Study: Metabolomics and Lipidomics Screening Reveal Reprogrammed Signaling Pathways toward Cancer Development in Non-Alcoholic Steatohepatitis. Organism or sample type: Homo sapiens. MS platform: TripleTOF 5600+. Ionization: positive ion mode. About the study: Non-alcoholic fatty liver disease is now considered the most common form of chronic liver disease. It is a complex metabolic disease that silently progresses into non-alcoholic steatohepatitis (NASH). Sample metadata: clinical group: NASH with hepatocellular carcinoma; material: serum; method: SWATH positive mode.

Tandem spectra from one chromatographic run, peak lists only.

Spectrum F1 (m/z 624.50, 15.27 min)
mass:
299.138 313.155 314.155 355.066 377.308 441.168 443.181 601.161 601.300 607.350 610.175 611.177 612.180 612.329 613.323 614.333 615.306 616.313
rel_int:
26 100 24 47 21 20 31 28 35 21 67 43 37 22 52 21 46 26

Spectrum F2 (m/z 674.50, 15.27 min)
mass:
341.013 373.079 465.163 480.130 481.136 482.138 483.135 651.229 651.365 654.408 657.325 659.323 661.354 663.299 665.446 669.249 670.256 671.340
rel_int:
22 25 24 58 100 24 32 25 46 23 33 38 27 39 20 70 31 22

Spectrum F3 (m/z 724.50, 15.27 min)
mass:
701.368 703.361 704.412 705.353 708.411 709.399 710.409 711.330 711.432 713.378 715.236 715.357 717.248 717.351 719.357 720.322 720.421 722.432
rel_int:
37 41 31 68 59 35 71 33 36 31 34 29 35 100 44 45 29 41

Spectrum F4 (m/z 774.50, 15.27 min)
mass:
184.070 409.163 754.273 754.437 755.330 756.525 757.376 758.213 758.567 759.242 759.352 759.568 760.556 761.355 765.431 766.383 770.454 771.364
rel_int:
53 54 50 38 54 38 60 42 100 35 34 48 53 34 41 65 52 46

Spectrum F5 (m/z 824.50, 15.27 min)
mass:
120.078 413.374 416.215 425.131 589.416 755.377 801.402 803.377 805.235 806.460 807.253 807.567 808.573 809.388 814.433 818.486 818.576 819.493
rel_int:
93 46 52 65 47 53 48 79 64 100 62 53 62 74 50 85 45 57

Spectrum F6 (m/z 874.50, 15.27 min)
mass:
120.083 416.219 853.267 853.378 854.509 856.470 856.629 857.418 858.396 859.269 859.474 860.576 860.965 861.416 863.470 866.442 871.430 872.231
rel_int:
89 79 52 50 100 87 65 72 71 67 55 67 81 67 50 69 58 52

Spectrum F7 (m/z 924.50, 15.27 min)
mass:
120.081 416.211 702.352 880.463 891.178 903.507 907.974 909.376 909.570 912.421 913.308 914.254 915.494 916.456 917.350 921.421 921.894 922.321
rel_int:
87 100 89 60 72 65 69 58 56 63 65 81 87 89 60 60 64 56

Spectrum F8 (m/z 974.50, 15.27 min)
mass:
120.080 416.212 569.204 669.271 702.346 944.481 949.589 952.490 955.337 962.508 963.960 964.573 967.721 969.295 970.490 972.169 972.528 972.696
rel_int:
42 100 39 39 42 40 35 55 35 38 57 35 39 40 50 41 45 38

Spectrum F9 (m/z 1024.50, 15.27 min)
mass:
120.081 147.076 288.158 416.213 702.355 997.611 1001.222 1006.025 1006.539 1008.576 1009.409 1009.508 1011.137 1012.509 1015.061 1020.713 1022.586 1022.988
rel_int:
37 29 33 100 42 32 32 35 37 28 37 34 28 31 31 37 27 38

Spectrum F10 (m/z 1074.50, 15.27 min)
mass:
416.217 417.220 657.246 702.343 1050.553 1052.012 1053.562 1054.174 1055.410 1060.653 1061.677 1062.755 1065.539 1068.395 1068.718 1070.258 1070.531 1072.585
rel_int:
100 38 47 73 41 44 39 41 39 40 42 39 37 47 42 41 50 37

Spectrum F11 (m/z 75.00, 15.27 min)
mass:
53.002 53.039 55.053 56.053 58.031 58.066 58.998 59.050 60.048 60.081 61.040 61.079 63.995 65.040 69.044 70.067 72.080 73.065
rel_int:
16 12 5 11 6 3 3 100 11 7 17 4 2 3 27 8 4 5

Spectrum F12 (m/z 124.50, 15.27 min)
mass:
58.065 59.050 59.073 65.041 70.064 72.082 73.065 77.040 91.056 106.065 107.072 108.080 114.090 118.087 119.068 120.042 121.029 122.096
rel_int:
97 23 28 22 10 18 17 22 10 13 27 13 10 100 13 13 17 27
